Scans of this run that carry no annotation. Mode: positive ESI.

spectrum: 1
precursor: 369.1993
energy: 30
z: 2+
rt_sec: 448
mz: [212.0948, 160.0426, 158.0923, 146.0270, 116.0708, 110.0715, 86.0970, 84.0813, 84.0450, 70.0659]
intensity: [38.8, 25.6, 24.7, 21.8, 100.0, 29.9, 21.0, 29.0, 17.7, 52.8]

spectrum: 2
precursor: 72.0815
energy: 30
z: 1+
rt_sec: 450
mz: [72.0815, 70.0659, 57.0581, 56.0584, 55.0551]
intensity: [100.0, 1.3, 5.2, 1.6, 28.8]

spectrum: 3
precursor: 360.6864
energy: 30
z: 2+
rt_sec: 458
mz: [577.3085, 315.1333, 289.1578, 240.1014, 129.1022, 116.0707, 110.0715, 86.0969, 84.0813, 70.0658]
intensity: [8.1, 16.8, 7.6, 8.0, 25.1, 100.0, 30.9, 11.2, 13.6, 50.1]

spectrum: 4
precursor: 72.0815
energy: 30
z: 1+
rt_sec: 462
mz: [72.0815, 70.0659, 57.0581, 56.0585, 55.0551]
intensity: [100.0, 0.9, 2.9, 0.7, 12.8]

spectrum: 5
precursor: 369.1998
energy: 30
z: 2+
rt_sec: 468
mz: [156.0766, 146.0269, 129.1022, 116.0707, 110.0715, 101.0713, 86.0969, 84.0813, 84.0449, 70.0659]
intensity: [9.6, 56.1, 16.9, 100.0, 34.1, 9.3, 16.9, 13.3, 14.8, 52.7]

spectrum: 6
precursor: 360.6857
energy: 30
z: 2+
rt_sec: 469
mz: [315.1335, 229.0969, 184.0755, 166.0610, 129.1022, 116.0708, 110.0715, 86.0969, 84.0813, 70.0659]
intensity: [21.6, 25.7, 32.7, 21.0, 45.0, 100.0, 43.8, 24.0, 30.9, 62.1]

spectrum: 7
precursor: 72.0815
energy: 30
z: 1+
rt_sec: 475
mz: [72.0814, 70.0658, 57.0581, 56.0584, 55.0551, 53.0394]
intensity: [100.0, 1.7, 3.9, 0.8, 17.3, 0.6]

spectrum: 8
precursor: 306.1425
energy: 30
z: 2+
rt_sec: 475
mz: [160.0425, 156.0766, 146.0269, 129.1022, 116.0707, 110.0715, 86.0969, 84.0813, 72.0815, 70.0658]
intensity: [100.0, 38.6, 35.3, 16.4, 37.2, 31.2, 24.2, 18.1, 86.6, 34.4]

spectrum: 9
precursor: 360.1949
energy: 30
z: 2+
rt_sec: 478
mz: [211.1074, 156.0765, 129.1022, 116.0707, 110.0715, 104.0709, 86.0969, 84.0813, 72.0815, 70.0658]
intensity: [63.6, 17.1, 75.0, 100.0, 41.5, 17.5, 36.7, 40.4, 15.4, 76.0]

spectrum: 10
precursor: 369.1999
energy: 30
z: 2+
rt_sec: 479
mz: [577.3078, 302.6633, 289.1557, 288.6657, 129.1022, 116.0707, 110.0715, 101.0713, 84.0449, 70.0659]
intensity: [6.8, 11.5, 7.4, 11.8, 13.3, 100.0, 27.4, 11.5, 16.6, 43.6]

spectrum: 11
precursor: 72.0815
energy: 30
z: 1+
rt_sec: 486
mz: [72.0815, 70.0659, 57.0582, 56.0584, 55.0551]
intensity: [100.0, 2.5, 3.0, 0.7, 14.1]

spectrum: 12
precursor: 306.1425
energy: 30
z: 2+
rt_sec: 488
mz: [243.0793, 162.0217, 160.0425, 156.0766, 146.0269, 110.0714, 86.0969, 84.0813, 72.0815, 70.0658]
intensity: [16.0, 18.0, 9.2, 31.8, 25.1, 13.2, 18.7, 10.0, 100.0, 18.4]

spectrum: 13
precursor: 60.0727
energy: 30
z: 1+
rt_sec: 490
mz: [60.0726, 58.0660, 53.0031]
intensity: [20.4, 100.0, 5.3]

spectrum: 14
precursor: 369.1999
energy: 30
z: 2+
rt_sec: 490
mz: [302.6632, 288.6658, 251.1498, 211.1074, 129.1022, 116.0707, 110.0715, 101.0713, 84.0449, 70.0659]
intensity: [9.9, 10.2, 8.3, 8.4, 11.5, 100.0, 26.5, 11.5, 18.9, 50.1]

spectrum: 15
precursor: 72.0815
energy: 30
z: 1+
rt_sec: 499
mz: [72.0815, 70.0658, 57.0581, 56.0584, 55.0551, 53.0394]
intensity: [100.0, 3.9, 4.1, 1.0, 20.9, 0.7]

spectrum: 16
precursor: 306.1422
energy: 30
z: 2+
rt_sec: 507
mz: [288.1411, 156.0767, 147.0762, 146.0269, 136.0635, 132.0113, 123.0791, 117.0643, 72.0815, 70.0658]
intensity: [24.2, 29.1, 18.8, 27.2, 15.6, 51.1, 31.7, 25.8, 100.0, 17.5]

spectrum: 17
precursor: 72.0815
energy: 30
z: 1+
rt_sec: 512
mz: [72.0815, 70.0659, 57.0582, 56.0584, 56.0504, 55.0551, 53.0395]
intensity: [100.0, 3.0, 3.4, 1.0, 0.6, 17.9, 0.5]

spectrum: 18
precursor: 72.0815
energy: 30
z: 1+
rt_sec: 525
mz: [72.0815, 70.0659, 57.0582, 56.0584, 55.0551, 55.0187]
intensity: [100.0, 3.7, 2.6, 0.7, 13.6, 1.6]

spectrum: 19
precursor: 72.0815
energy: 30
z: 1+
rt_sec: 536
mz: [72.0815, 70.0659, 57.0581, 55.0551]
intensity: [100.0, 0.6, 0.7, 4.1]

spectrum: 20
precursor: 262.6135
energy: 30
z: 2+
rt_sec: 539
mz: [395.1774, 218.1318, 201.1054, 178.0934, 146.0269, 132.0113, 130.0498, 100.0760, 84.0449, 72.0815]
intensity: [10.8, 28.9, 11.0, 14.2, 100.0, 24.4, 22.3, 11.3, 28.8, 12.5]

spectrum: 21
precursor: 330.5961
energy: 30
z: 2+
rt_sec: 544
mz: [357.1947, 257.1968, 240.9653, 185.0376, 130.0499, 129.1022, 116.0707, 84.0813, 84.0449, 70.0658]
intensity: [35.7, 44.5, 50.3, 30.9, 77.6, 100.0, 33.7, 45.5, 66.8, 51.2]

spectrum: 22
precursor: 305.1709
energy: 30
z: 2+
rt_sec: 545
mz: [260.9995, 212.0948, 160.0425, 147.1127, 146.0269, 130.0863, 129.1022, 116.0708, 84.0813, 70.0659]
intensity: [100.0, 22.1, 44.0, 32.5, 23.9, 27.5, 32.8, 75.2, 45.3, 49.9]

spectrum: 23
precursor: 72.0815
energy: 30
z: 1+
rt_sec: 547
mz: [72.0815, 70.0659, 57.0582, 55.0551]
intensity: [100.0, 2.1, 1.7, 8.7]

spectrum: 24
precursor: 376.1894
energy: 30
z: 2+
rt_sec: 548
mz: [245.0769, 226.1184, 217.0816, 147.1127, 129.1023, 118.0864, 102.0552, 86.0970, 84.0813, 70.0658]
intensity: [18.2, 22.1, 41.4, 30.2, 100.0, 16.2, 17.2, 43.5, 45.9, 15.6]

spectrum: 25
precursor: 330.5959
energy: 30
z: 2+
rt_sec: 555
mz: [357.1948, 257.1967, 249.0899, 240.9653, 212.0949, 168.9445, 130.0499, 129.1022, 122.9392, 84.0449]
intensity: [53.7, 48.8, 22.4, 66.3, 26.0, 27.9, 100.0, 50.0, 23.8, 81.1]

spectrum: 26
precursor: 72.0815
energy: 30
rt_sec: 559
mz: [72.0815, 70.0659, 57.0581, 55.0551]
intensity: [100.0, 0.8, 1.5, 7.4]

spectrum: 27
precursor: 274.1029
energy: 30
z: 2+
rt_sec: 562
mz: [274.1028, 256.0923, 228.0975, 171.0762, 159.0762, 151.9833, 122.0271, 115.0868, 84.0449, 70.0658]
intensity: [100.0, 4.8, 4.6, 8.4, 4.9, 6.1, 8.3, 4.6, 3.5, 4.6]

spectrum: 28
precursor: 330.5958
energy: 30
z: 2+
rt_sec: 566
mz: [357.1946, 257.1969, 249.0899, 240.9653, 213.0984, 212.0948, 168.9444, 130.0498, 129.1022, 84.0449]
intensity: [14.2, 13.7, 30.8, 19.6, 11.5, 100.0, 13.5, 22.7, 15.8, 21.6]

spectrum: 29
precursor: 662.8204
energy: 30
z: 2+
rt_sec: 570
mz: [304.1495, 258.1083, 253.1293, 245.0764, 235.1187, 231.0973, 203.1024, 118.0864, 116.0707, 110.0715]
intensity: [31.7, 19.9, 21.2, 26.8, 21.1, 44.7, 100.0, 32.8, 51.6, 37.3]

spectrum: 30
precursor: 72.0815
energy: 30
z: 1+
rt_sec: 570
mz: [72.0815, 70.0658, 57.0582, 55.0551]
intensity: [100.0, 0.8, 1.2, 6.5]

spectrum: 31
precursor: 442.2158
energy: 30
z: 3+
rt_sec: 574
mz: [399.1382, 398.1352, 364.1472, 269.1105, 245.0765, 212.0950, 203.1024, 129.1023, 118.0864, 116.0708]
intensity: [16.1, 100.0, 16.5, 18.1, 16.1, 18.0, 26.2, 24.5, 31.9, 35.7]

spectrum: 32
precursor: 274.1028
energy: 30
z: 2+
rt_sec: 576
mz: [274.1029, 272.1715, 257.1605, 245.0950, 151.9832, 146.0269, 122.0271, 84.0813, 72.0815, 70.0658]
intensity: [62.1, 13.2, 9.1, 17.4, 12.7, 100.0, 14.2, 13.1, 24.8, 14.2]

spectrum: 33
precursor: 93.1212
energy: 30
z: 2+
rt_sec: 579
mz: [76.0948, 75.0915, 74.0882, 74.0518]
intensity: [100.0, 15.8, 3.7, 5.0]

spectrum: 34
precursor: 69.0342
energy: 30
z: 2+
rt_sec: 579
mz: [92.5720, 69.0342, 67.0549, 53.0031]
intensity: [2.3, 100.0, 1.9, 37.9]

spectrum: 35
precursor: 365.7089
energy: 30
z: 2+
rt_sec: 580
mz: [365.7097, 328.1938, 292.2013, 279.6859, 251.1496, 223.1549, 118.0863, 101.0601, 84.0813, 72.0815]
intensity: [42.2, 46.0, 16.6, 35.2, 11.5, 11.1, 100.0, 21.0, 35.8, 10.7]

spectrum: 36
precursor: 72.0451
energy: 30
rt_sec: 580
mz: [70.0658, 57.0581, 55.0551]
intensity: [13.4, 18.6, 100.0]

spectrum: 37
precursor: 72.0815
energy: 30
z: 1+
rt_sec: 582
mz: [72.0814, 70.0658, 57.0581, 55.0551]
intensity: [100.0, 0.8, 1.0, 4.9]

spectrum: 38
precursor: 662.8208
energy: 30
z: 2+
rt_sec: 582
mz: [253.1289, 245.1126, 245.0765, 242.1859, 235.1183, 231.0972, 217.0817, 203.1023, 116.0707, 110.0714]
intensity: [23.9, 24.5, 37.7, 97.8, 26.1, 42.1, 24.3, 100.0, 48.5, 27.0]

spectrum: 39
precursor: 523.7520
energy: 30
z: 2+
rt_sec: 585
mz: [273.0897, 245.0950, 217.1180, 188.1753, 146.0267, 133.0607, 129.1022, 118.0863, 101.0599, 86.0969]
intensity: [23.9, 63.3, 96.8, 17.8, 25.2, 27.4, 23.8, 100.0, 21.4, 19.0]

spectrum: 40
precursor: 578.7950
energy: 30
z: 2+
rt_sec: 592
mz: [469.2025, 337.1500, 218.1217, 217.1180, 199.1073, 129.1022, 118.0863, 89.1078, 86.0969, 84.0812]
intensity: [8.3, 7.4, 10.1, 100.0, 7.3, 10.1, 29.6, 12.4, 12.5, 10.7]

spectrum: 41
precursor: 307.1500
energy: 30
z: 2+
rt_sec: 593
mz: [309.0897, 156.0766, 147.1126, 132.0113, 130.0863, 129.1022, 116.0708, 84.0813, 72.0814, 70.0658]
intensity: [27.3, 54.5, 37.1, 54.2, 49.3, 53.3, 21.0, 62.7, 100.0, 26.9]

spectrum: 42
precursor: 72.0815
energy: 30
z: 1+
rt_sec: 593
mz: [72.0815, 70.0658, 57.0582, 55.0551]
intensity: [100.0, 1.0, 1.2, 6.8]

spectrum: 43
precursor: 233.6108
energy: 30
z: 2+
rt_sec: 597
mz: [337.1718, 242.1858, 235.1185, 178.0933, 132.0113, 130.0498, 84.0449, 78.9677, 74.0607, 72.0814]
intensity: [36.5, 28.8, 28.5, 33.4, 46.1, 52.1, 100.0, 29.0, 43.1, 39.4]

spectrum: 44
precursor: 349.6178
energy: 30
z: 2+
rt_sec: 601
mz: [357.1946, 132.0113, 130.0498, 129.1022, 116.0707, 89.1077, 84.0813, 84.0448, 72.0814, 70.0658]
intensity: [35.8, 100.0, 30.8, 55.1, 32.0, 42.0, 75.4, 29.0, 57.1, 46.5]

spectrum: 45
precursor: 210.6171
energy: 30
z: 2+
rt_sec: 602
mz: [193.0163, 168.0687, 123.0110, 90.0918, 84.0449, 72.0815, 58.0655]
intensity: [74.5, 25.2, 45.4, 100.0, 22.4, 29.0, 23.9]

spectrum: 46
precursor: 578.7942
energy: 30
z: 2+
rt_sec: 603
mz: [940.4717, 469.2029, 337.1501, 226.1183, 218.1217, 217.1180, 129.1023, 89.1077, 86.0969, 84.0812]
intensity: [7.0, 9.2, 13.0, 9.3, 9.5, 100.0, 9.7, 12.4, 14.5, 8.0]

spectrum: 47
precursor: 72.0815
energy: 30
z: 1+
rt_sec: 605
mz: [72.0814, 70.0658, 57.0582, 55.0551]
intensity: [100.0, 1.6, 1.0, 4.8]

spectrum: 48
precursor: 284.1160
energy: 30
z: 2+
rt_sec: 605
mz: [357.1947, 257.1965, 238.0530, 187.1077, 148.0063, 130.0498, 100.0760, 84.0813, 84.0449, 72.0815]
intensity: [50.4, 39.0, 46.4, 68.9, 72.5, 100.0, 38.8, 78.1, 92.9, 44.1]

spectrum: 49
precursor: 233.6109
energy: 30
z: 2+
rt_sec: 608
mz: [337.1719, 235.1186, 197.0918, 192.0322, 186.0220, 178.0934, 146.0269, 130.0498, 115.0868, 84.0449]
intensity: [36.5, 100.0, 48.4, 64.5, 34.9, 40.6, 68.7, 59.3, 64.9, 99.3]

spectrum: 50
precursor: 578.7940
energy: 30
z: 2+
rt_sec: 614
mz: [469.2032, 354.1766, 337.1503, 226.1185, 218.1219, 217.1180, 129.1022, 89.1077, 86.0970, 84.0813]
intensity: [10.3, 11.7, 8.5, 10.9, 10.2, 100.0, 9.5, 13.6, 12.8, 10.5]

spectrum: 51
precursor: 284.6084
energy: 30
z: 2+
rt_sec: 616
mz: [286.1505, 257.1970, 238.0527, 227.1024, 188.1753, 130.0499, 84.0814, 84.0449, 72.0815, 70.0658]
intensity: [84.8, 33.0, 41.1, 36.2, 29.7, 74.9, 43.3, 100.0, 29.4, 35.3]

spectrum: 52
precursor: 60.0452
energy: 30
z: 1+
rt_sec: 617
mz: [60.0452, 58.0660, 57.9880]
intensity: [100.0, 15.4, 1.2]

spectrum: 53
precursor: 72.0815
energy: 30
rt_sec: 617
mz: [72.0815, 70.0659, 57.0582, 55.0551]
intensity: [100.0, 0.9, 0.9, 5.3]

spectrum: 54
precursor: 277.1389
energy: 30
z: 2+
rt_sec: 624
mz: [277.1388, 259.1283, 231.1335, 219.1105, 214.1265, 213.1230, 130.0862, 112.0871, 84.0813, 70.0658]
intensity: [27.0, 24.5, 8.1, 12.5, 8.4, 70.3, 100.0, 8.7, 94.7, 16.7]

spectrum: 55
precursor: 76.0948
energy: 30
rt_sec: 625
mz: [76.0948, 74.0971]
intensity: [77.9, 100.0]

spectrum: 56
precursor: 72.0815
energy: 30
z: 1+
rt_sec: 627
mz: [72.0815, 70.0659, 57.0582, 55.0551]
intensity: [100.0, 0.7, 0.9, 4.6]

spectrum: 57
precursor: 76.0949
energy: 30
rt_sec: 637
mz: [76.0948, 74.0971]
intensity: [78.0, 100.0]

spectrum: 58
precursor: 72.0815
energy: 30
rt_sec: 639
mz: [72.0815, 70.0659, 57.0581, 55.0551]
intensity: [100.0, 0.8, 1.1, 5.7]

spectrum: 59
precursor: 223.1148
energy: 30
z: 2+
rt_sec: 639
mz: [191.5987, 165.0545, 162.0804, 130.0499, 121.0648, 114.0915, 100.0760, 84.0449, 72.0815, 58.0660]
intensity: [44.3, 100.0, 29.3, 18.2, 20.9, 39.8, 30.8, 45.5, 44.7, 27.9]

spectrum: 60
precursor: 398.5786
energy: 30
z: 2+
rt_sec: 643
mz: [400.1930, 289.1687, 240.9654, 226.0995, 209.6095, 200.6040, 193.1334, 146.0268, 130.0498, 84.0449]
intensity: [91.3, 32.4, 34.6, 26.6, 56.5, 30.5, 39.3, 26.4, 100.0, 39.2]

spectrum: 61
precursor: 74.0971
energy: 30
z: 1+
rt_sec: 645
mz: [74.0971, 72.0815, 55.0551]
intensity: [100.0, 48.8, 6.3]

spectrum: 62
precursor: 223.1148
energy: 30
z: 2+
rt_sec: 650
mz: [191.5988, 165.0545, 162.0804, 121.0649, 114.0915, 100.0760, 88.0398, 84.0449, 72.0815, 58.0660]
intensity: [58.9, 100.0, 30.2, 29.6, 51.9, 56.6, 47.5, 82.6, 56.2, 32.4]

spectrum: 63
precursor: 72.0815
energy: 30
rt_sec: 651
mz: [72.0815, 70.0659, 57.0582, 56.0584, 55.0551]
intensity: [100.0, 1.8, 2.3, 0.6, 11.5]

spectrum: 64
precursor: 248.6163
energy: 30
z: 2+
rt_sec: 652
mz: [367.1827, 204.0866, 201.9989, 201.0961, 201.0326, 178.0934, 146.0269, 130.0499, 84.0813, 84.0449]
intensity: [45.6, 35.2, 39.8, 34.6, 94.5, 79.6, 97.4, 76.9, 56.5, 100.0]

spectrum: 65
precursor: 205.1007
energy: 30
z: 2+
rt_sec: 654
mz: [188.0915, 182.0979, 152.5737, 142.0862, 122.0073, 120.0115, 116.0708, 110.0715, 84.0813, 70.0659]
intensity: [28.0, 100.0, 28.3, 42.7, 50.9, 62.8, 44.0, 72.1, 25.9, 24.5]

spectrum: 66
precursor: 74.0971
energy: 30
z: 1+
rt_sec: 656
mz: [74.0971, 72.0815, 55.0551]
intensity: [100.0, 49.7, 4.9]

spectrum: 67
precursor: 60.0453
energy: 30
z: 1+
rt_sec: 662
mz: [60.0452, 58.0660]
intensity: [100.0, 20.5]

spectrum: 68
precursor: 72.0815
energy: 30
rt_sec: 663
mz: [72.0814, 70.0658, 57.0581, 55.0551]
intensity: [100.0, 1.7, 2.0, 10.1]

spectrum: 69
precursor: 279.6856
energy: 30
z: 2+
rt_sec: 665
mz: [279.6857, 235.0381, 206.6533, 206.1517, 183.1490, 164.0645, 163.0612, 146.0269, 130.0862, 84.0813]
intensity: [100.0, 4.4, 5.7, 24.6, 5.3, 9.0, 80.8, 5.5, 9.4, 8.2]

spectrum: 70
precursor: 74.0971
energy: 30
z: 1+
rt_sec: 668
mz: [74.0971, 72.0815, 55.0551]
intensity: [100.0, 48.8, 4.1]

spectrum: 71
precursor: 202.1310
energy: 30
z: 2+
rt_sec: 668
mz: [202.1310, 183.0398, 155.0450, 137.6098, 128.6046, 120.0115, 115.1090, 114.6073, 85.0402, 70.0658]
intensity: [45.4, 17.0, 28.6, 22.1, 14.1, 61.8, 11.0, 100.0, 21.9, 45.6]

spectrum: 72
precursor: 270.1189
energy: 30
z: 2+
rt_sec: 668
mz: [410.1880, 357.1942, 212.0949, 138.0549, 130.0499, 120.0115, 100.0760, 84.0813, 84.0449, 74.0066]
intensity: [35.5, 40.2, 26.8, 22.9, 85.9, 100.0, 33.0, 25.3, 74.2, 31.8]

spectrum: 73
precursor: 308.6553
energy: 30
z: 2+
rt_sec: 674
mz: [263.0693, 246.0425, 220.0272, 148.0062, 146.0269, 134.0447, 129.1023, 116.0708, 88.0398, 84.0813]
intensity: [94.0, 31.9, 47.8, 50.7, 39.3, 35.7, 58.5, 88.1, 30.8, 100.0]

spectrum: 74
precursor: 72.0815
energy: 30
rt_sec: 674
mz: [72.0815, 70.0659, 57.0582, 55.0551]
intensity: [100.0, 1.3, 1.3, 7.3]

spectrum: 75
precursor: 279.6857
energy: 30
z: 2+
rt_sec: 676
mz: [279.6858, 206.6535, 206.1518, 183.1488, 163.0613, 149.0234, 146.0268, 130.0863, 120.0808, 84.0813]
intensity: [100.0, 6.4, 26.1, 4.7, 21.5, 3.7, 4.5, 17.4, 3.8, 12.5]

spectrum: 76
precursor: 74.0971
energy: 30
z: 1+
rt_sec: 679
mz: [74.0971, 72.0815, 55.0551]
intensity: [100.0, 62.4, 4.6]

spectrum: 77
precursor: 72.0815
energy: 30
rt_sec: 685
mz: [72.0815, 70.0659, 57.0582, 55.0551]
intensity: [100.0, 1.3, 1.5, 7.1]

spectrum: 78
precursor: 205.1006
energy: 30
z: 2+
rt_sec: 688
mz: [272.1348, 254.1244, 205.1007, 191.1429, 182.5996, 182.0979, 175.5764, 152.5738, 149.0234, 110.0715]
intensity: [14.7, 17.3, 26.4, 9.6, 15.6, 100.0, 16.7, 19.2, 10.7, 61.4]

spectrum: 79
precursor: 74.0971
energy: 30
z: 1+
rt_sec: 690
mz: [74.0971, 72.0815, 55.0551]
intensity: [100.0, 62.0, 3.9]

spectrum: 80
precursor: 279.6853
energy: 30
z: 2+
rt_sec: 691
mz: [279.6857, 278.1540, 206.1517, 163.0610, 149.0231, 146.0270, 132.0113, 116.0707, 84.0814, 70.0659]
intensity: [100.0, 28.8, 29.2, 10.8, 7.4, 11.7, 5.3, 6.3, 8.5, 5.5]

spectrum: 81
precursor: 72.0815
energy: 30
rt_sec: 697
mz: [72.0815, 70.0659, 57.0582, 55.0551]
intensity: [100.0, 1.1, 1.1, 5.0]

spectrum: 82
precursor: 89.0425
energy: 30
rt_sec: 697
mz: [89.0424, 73.0848, 72.0815, 61.0115]
intensity: [16.5, 5.4, 100.0, 15.1]

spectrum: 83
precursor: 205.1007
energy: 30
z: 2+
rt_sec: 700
mz: [205.0998, 191.1428, 182.5996, 182.0980, 152.5736, 149.0232, 130.0862, 110.0715, 84.0813, 72.0815]
intensity: [28.3, 31.2, 29.0, 100.0, 20.9, 34.7, 64.8, 72.5, 59.8, 22.4]

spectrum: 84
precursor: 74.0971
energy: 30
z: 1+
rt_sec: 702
mz: [74.0971, 72.0815, 55.0551]
intensity: [100.0, 47.0, 2.2]

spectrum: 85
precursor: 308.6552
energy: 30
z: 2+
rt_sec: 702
mz: [372.1986, 355.1717, 327.1768, 251.1423, 146.0810, 134.0447, 130.0862, 129.1022, 88.0398, 84.0813]
intensity: [13.6, 23.3, 29.9, 17.8, 13.6, 32.7, 68.3, 44.1, 27.9, 100.0]

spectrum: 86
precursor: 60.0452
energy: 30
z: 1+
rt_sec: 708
mz: [60.0452, 58.0660, 57.0747]
intensity: [100.0, 19.0, 0.6]

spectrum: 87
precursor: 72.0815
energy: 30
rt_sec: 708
mz: [72.0815, 70.0658, 57.0581, 55.0551]
intensity: [100.0, 1.0, 1.2, 6.3]

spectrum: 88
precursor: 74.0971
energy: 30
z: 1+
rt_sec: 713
mz: [74.0971, 72.0815, 55.0551]
intensity: [100.0, 60.1, 3.3]

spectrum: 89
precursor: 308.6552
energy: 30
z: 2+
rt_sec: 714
mz: [372.1987, 355.1714, 327.1769, 251.1425, 146.0268, 134.0448, 130.0862, 129.1022, 88.0398, 84.0813]
intensity: [17.9, 30.2, 34.7, 14.4, 21.7, 28.1, 15.9, 60.5, 28.5, 100.0]

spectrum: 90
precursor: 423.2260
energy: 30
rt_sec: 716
mz: [213.0986, 212.0948]
intensity: [6.8, 100.0]

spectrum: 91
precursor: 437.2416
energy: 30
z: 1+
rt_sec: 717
mz: [213.0986, 212.0948]
intensity: [6.5, 100.0]

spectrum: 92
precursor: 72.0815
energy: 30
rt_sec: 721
mz: [72.0815, 70.0659, 57.0581, 55.0551]
intensity: [100.0, 1.0, 1.3, 6.0]

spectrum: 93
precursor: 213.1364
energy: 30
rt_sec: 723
mz: [196.1160, 195.1125, 167.1176, 158.0268, 141.0003]
intensity: [12.8, 100.0, 7.5, 3.8, 6.9]

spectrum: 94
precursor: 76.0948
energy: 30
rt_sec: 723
mz: [76.0948, 74.0971]
intensity: [41.6, 100.0]

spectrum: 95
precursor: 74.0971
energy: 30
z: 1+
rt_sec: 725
mz: [74.0971, 72.0815, 55.0551]
intensity: [100.0, 41.1, 4.2]

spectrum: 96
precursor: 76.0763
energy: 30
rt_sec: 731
mz: [74.0971, 58.0660]
intensity: [100.0, 25.7]

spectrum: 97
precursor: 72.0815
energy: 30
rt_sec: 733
mz: [72.0815, 70.0658, 57.0582, 56.0584, 55.0551]
intensity: [100.0, 2.7, 2.0, 0.5, 10.8]

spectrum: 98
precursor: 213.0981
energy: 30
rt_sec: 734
mz: [213.0985, 196.1161, 195.1126, 167.1177, 158.0269, 141.0003, 90.0918]
intensity: [4.3, 12.9, 100.0, 7.8, 5.4, 9.2, 3.4]

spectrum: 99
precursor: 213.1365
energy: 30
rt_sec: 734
mz: [196.1160, 195.1126, 167.1177, 158.0268, 141.0003]
intensity: [13.0, 100.0, 8.6, 5.4, 8.2]

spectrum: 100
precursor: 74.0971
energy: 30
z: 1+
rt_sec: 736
mz: [74.0971, 72.0815, 55.0551]
intensity: [100.0, 38.8, 4.5]

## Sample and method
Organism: Mus musculus gut microbiota
MS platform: Thermo Q Exactive Orbitrap
Method: HILIC positive mode
Dose: 4 g/L
Treatment: 13C-cellulose
Material: culture medium of fecal microbiota
Time: 24 h
This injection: matrix: Media
Study: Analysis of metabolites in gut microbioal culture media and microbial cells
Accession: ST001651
